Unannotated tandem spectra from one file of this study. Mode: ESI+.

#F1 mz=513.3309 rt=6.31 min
**top (above 50% of base peak)** 133.087,103.076,177.115,133.089,109.076,221.140,146.095,305.211
**high (20-50%)** 147.105,177.113,300.854,101.060,177.117,314.210

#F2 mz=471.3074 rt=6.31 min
**top (above 50% of base peak)** 177.115,102.069,133.089
**high (20-50%)** 212.795,197.129,276.168,154.108,446.757,184.121,133.087,417.254,293.198,109.076,146.095

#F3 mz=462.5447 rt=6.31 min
**top (above 50% of base peak)** 177.115,133.087,177.113,235.132
**high (20-50%)** 207.788,175.093,155.102,251.816,280.187,235.161,182.126,158.094,206.131,286.689

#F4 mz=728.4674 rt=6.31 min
**top (above 50% of base peak)** 133.089,133.087
**high (20-50%)** 102.069,103.075,397.773,103.078,102.068,370.230,375.824,400.232,250.158,316.717,103.076,368.741

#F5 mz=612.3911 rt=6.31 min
**top (above 50% of base peak)** 133.089,102.069,133.087
**high (20-50%)** 235.156,133.091,177.115,102.071,249.172,124.082,325.218,257.168,177.110,608.718,109.076

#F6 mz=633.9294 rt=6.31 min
**top (above 50% of base peak)** 633.931,624.919,633.935,633.939,133.089,632.388,102.069,133.091,133.087
**high (20-50%)** 633.927,287.701,134.092,124.082,129.092

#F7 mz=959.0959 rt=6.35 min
**top (above 50% of base peak)** 133.089,133.087,957.123,956.620
**high (20-50%)** 957.113,147.107,177.115,131.071,959.094,956.615,956.600,957.103,146.091,147.103

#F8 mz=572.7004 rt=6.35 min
**top (above 50% of base peak)** 133.089,133.087
**high (20-50%)** 101.061,279.183,327.694,567.027,235.154,348.900,328.965,117.093,561.336,101.060
**mid (5-20%)** 349.958,284.859

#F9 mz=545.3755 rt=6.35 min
**top (above 50% of base peak)** 133.089,133.087,124.082,101.061
**high (20-50%)** 117.057,232.130,405.230,249.814,264.824,166.091,173.102,249.811,323.189,537.367

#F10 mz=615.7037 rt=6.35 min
**top (above 50% of base peak)** 615.706,111.054,611.361,199.095,275.152,123.061,483.260
**high (20-50%)** 311.850,610.029,597.364,239.133,615.702,130.049,132.035

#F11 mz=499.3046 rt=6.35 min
**top (above 50% of base peak)** 247.807,124.049,188.098,365.185,133.089,214.116,117.040,177.115,320.174,127.050,294.168,169.110,223.130,248.143

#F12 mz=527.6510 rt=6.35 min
**top (above 50% of base peak)** 213.783,189.107,305.175,253.139,306.842,527.656,521.983,279.191,162.047,177.117,385.722
**high (20-50%)** 202.103,409.149,468.766

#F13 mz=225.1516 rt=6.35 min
**top (above 50% of base peak)** 225.150,225.153
**high (20-50%)** 121.068,97.065,225.155,121.066,120.091,148.125,185.059,125.026
**mid (5-20%)** 106.079,107.049,119.090,136.123

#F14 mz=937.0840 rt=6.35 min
**top (above 50% of base peak)** 133.087,133.089,102.069
**high (20-50%)** 934.607,133.091,935.119,103.076,574.362,164.095,109.076,131.093,129.103,175.118,133.096

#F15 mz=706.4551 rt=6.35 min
**top (above 50% of base peak)** 704.427,683.930,470.808
**high (20-50%)** 286.192,415.757,419.778,272.177,133.087,568.363,704.418,254.834,655.331,270.194,395.228

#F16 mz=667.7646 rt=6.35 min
**top (above 50% of base peak)** 133.089
**high (20-50%)** 102.069,133.087,124.084,221.142,177.117,124.082
**mid (5-20%)** 398.268,294.859,117.093,235.156,109.076,134.092,316.719

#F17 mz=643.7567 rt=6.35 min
**top (above 50% of base peak)** 133.087,102.069,643.760,643.756,638.419
**high (20-50%)** 109.078,177.113,102.071,638.750,124.084,638.083,124.080,191.129,102.068

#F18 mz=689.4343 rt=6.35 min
**top (above 50% of base peak)** 687.787,124.084,235.156,133.089,349.237,689.437,177.113,133.087,102.071,682.769,613.050
**high (20-50%)** 124.080,411.262,131.091

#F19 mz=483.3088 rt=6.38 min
**top (above 50% of base peak)** 133.089,191.129,237.165,133.087,103.076,219.142,147.100,231.807,337.222,246.925,212.134,202.117,319.191
**high (20-50%)** 239.152

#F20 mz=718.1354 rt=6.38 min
**top (above 50% of base peak)** 133.087
**high (20-50%)** 102.068,133.089,101.061,305.211,102.071,124.082,368.917,711.461,718.136,133.091,718.140,117.093,109.076

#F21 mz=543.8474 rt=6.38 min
**top (above 50% of base peak)** 133.087,102.069,133.089
**high (20-50%)** 133.085,177.115,109.076,177.117,102.068,246.818,129.092,177.113,301.183,284.859,103.076

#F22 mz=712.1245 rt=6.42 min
**top (above 50% of base peak)** 102.069,102.068,109.076,133.089,101.061
**high (20-50%)** 124.084,257.170,134.092,632.706,117.093,373.243,623.731,124.082,364.246

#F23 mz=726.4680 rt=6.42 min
**top (above 50% of base peak)** 724.468,102.065,724.473,251.179,117.093
**high (20-50%)** 102.069,265.171,279.188,724.464,205.145,314.207,131.073,407.939,709.780

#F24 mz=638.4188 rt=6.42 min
**top (above 50% of base peak)** 636.416,636.914,636.420,616.376
**high (20-50%)** 636.404,636.910,511.458,636.408,334.893,235.156,545.526,331.181,177.115,237.138

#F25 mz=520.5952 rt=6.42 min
**top (above 50% of base peak)** 133.087,221.142,133.085,264.824,173.118,180.109,217.864,212.134,330.187,295.861,168.109,434.270,343.970,403.229

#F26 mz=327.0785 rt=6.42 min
**top (above 50% of base peak)** 327.082
**high (20-50%)** 327.079,327.076
**mid (5-20%)** 309.199,146.883,296.139,311.097,143.091,133.067,98.919,247.131,270.083,285.115,155.027

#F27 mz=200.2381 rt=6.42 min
**top (above 50% of base peak)** 200.238,200.241
**mid (5-20%)** 116.144,116.146

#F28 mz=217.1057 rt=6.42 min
**top (above 50% of base peak)** 217.109,217.107
**mid (5-20%)** 116.932,116.934,100.969
**low (below 5%)** 126.166

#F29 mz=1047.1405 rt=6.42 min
**top (above 50% of base peak)** 1045.179,177.115
**high (20-50%)** 133.092,1045.153,113.062,129.094,133.089,1044.658,117.053,133.091,177.127,1044.668,133.094,1044.683

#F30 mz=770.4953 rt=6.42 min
**top (above 50% of base peak)** 133.089,133.087,124.082,102.069,124.084
**high (20-50%)** 514.658,102.068,131.071,610.712,463.791,198.142,289.863,133.085,442.964

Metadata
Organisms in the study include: Penicillium atramentosum, Vibrio cholerae O1 biovar El Tor
Mass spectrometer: timsTOF fleX
Preparation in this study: LC-TIMS-MS/MS and MALDI-TIMS-qTOF imaging on a timsTOF fleX; samples at 1 mg/mL in methanol.
Sample: method: timsTOF fleX
Data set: TIMSCONVERT Raw Data LC-TIMS-MS/MS MALDI-TIMS-qTOF-DD MAALDI-TIMS-qTOF-IMS
Tags: timsconvert, penicillium, vibrio cholerae
Repository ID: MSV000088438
